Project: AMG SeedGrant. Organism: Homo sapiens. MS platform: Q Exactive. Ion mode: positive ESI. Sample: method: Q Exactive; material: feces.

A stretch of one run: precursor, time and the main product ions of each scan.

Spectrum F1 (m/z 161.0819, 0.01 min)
79.0296 9
92.0499 5
93.0451 34
94.0404 2
94.0529 1
95.0608 12
96.0447 14
105.0452 4
107.0605 4
108.0560 5
111.0552 7
119.0604 13
120.0557 69
121.0636 18
134.0712 16
136.0504 2
161.0820 100

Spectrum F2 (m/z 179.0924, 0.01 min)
95.0607 17
120.0559 3
137.0821 100
161.0822 4
179.0925 19

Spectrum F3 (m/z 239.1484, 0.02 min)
89.0601 100
133.0859 60
151.0960 3
177.1120 5
195.1221 2
226.1583 2
239.1491 14

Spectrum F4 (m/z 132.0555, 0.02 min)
80.0499 9
91.0295 100
105.0451 14
132.0556 18

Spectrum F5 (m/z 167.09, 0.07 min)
125.0822 100
149.0234 18
167.0925 15

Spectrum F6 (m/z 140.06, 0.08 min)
81.0214 19
99.0319 3
99.0554 3
122.0603 10
140.0581 100

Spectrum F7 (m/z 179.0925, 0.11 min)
95.0608 17
120.0559 3
137.0821 100
161.0818 2
179.0925 16

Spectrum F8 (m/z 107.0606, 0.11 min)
79.0548 100
91.0547 2
95.0495 9
107.0606 47

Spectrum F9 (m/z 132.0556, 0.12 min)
78.9993 4
79.9972 2
86.0968 7
88.0047 100
89.0024 64
89.9406 2
90.9037 10
90.9481 5
97.0099 71
98.0076 49
100.0145 9
106.0151 4
107.0129 4
109.0196 3
113.9638 7
115.9643 34
116.9728 7
117.9597 19
118.9676 4
120.9654 2
121.9660 7
122.0192 3
125.9606 3

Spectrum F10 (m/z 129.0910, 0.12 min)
83.0859 3
84.0813 7
85.0072 3
86.0068 3
87.9450 5
87.9563 4
88.9688 11
100.9570 9
105.9554 9
111.0808 2
112.1119 4
113.9638 3
114.9717 5
116.9720 3
118.9675 100
120.9649 6
123.9658 12

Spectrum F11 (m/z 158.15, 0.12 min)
84.9601 11
88.9527 7
92.9487 14
97.0078 5
98.9618 4
102.0916 4
106.9921 27
111.9686 100
113.9639 14
114.9561 4
115.9642 60
116.9616 11
116.9657 7
116.9722 31
117.9805 4
125.0025 63
128.9505 4
129.9789 47
131.9952 5
132.9903 6
133.9744 20
134.9602 3
134.9716 15
134.9798 6
139.9634 6
146.9602 3
152.9695 13
158.1537 39

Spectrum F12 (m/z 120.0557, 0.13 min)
77.9416 2
78.9311 100
84.9603 7
88.0046 22
96.9414 47
97.0099 27
97.0162 6
113.9637 11
114.9517 9
115.9640 12
116.9518 2
116.9726 4
117.9600 2

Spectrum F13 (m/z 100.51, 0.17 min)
76.9334 4
79.9968 3
88.0045 3
89.0024 100
97.0098 2
98.0076 73

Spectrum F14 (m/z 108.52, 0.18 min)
77.0016 4
85.0073 9
86.0068 100
88.0046 24
88.9528 4
94.0124 2
95.0120 14
97.0099 29
106.0147 2

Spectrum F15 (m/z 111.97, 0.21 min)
88.0047 6
88.9528 54
89.0024 100
97.0100 5
98.0076 88
106.9634 10
107.0130 8
111.9686 20

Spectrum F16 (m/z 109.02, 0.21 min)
77.0015 4
81.0705 4
86.0069 100
88.0046 14
89.0026 4
95.0122 12
97.0099 12

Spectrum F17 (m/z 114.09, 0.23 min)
90.9481 100
108.9585 14
114.0915 29

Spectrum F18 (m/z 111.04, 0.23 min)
79.0184 5
87.0045 14
88.0047 100
97.0099 86
106.0153 8

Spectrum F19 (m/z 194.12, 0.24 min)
82.9337 2
107.0492 1
113.9637 2
118.9543 1
131.9741 2
135.0441 21
141.9699 12
142.9782 12
156.9574 2
170.9144 2
170.9728 45
188.9238 10
194.1174 100

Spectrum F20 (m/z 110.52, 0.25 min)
77.9992 7
87.0045 100
88.0046 29
90.9481 4
96.0097 12
97.0098 20

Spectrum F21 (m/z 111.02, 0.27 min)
79.0184 5
87.0045 12
88.0047 100
96.0098 2
97.0099 75
106.0151 5

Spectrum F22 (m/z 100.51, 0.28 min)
76.9337 3
83.0497 3
88.0047 3
89.0024 100
97.0099 4
98.0076 77

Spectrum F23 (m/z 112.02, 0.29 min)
84.0814 3
87.0048 3
88.0050 3
88.9528 70
89.0024 100
97.0102 3
98.0076 81
106.9632 13
107.0133 4

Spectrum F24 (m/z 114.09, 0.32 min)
79.0548 3
90.9481 100
96.0811 2
108.9585 19
114.0915 45

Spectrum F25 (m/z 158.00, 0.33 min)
78.9976 6
88.9529 2
97.0080 25
102.0917 7
106.9922 47
111.9686 36
125.0026 100
129.9789 14
139.9632 2
158.0030 2

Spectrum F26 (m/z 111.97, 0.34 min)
88.0047 3
88.9528 100
89.0024 69
98.0076 54
106.9631 16
111.9686 42

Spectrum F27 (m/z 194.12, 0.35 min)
82.9337 2
113.9637 1
118.9540 1
135.0441 22
141.9357 1
141.9705 9
142.9776 9
152.9621 2
156.9180 1
156.9575 1
170.9729 45
188.9239 8
194.1173 100

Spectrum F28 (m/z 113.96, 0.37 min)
79.0547 2
90.9481 100
96.0811 3
108.9584 16
113.9639 38

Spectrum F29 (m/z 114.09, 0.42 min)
79.0548 2
90.9481 100
96.0811 3
108.9585 20
114.0915 58

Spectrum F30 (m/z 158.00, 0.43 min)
78.9977 5
88.9528 4
97.0079 25
102.0918 4
106.9921 41
111.9686 38
125.0025 100
129.9788 16
139.9630 4
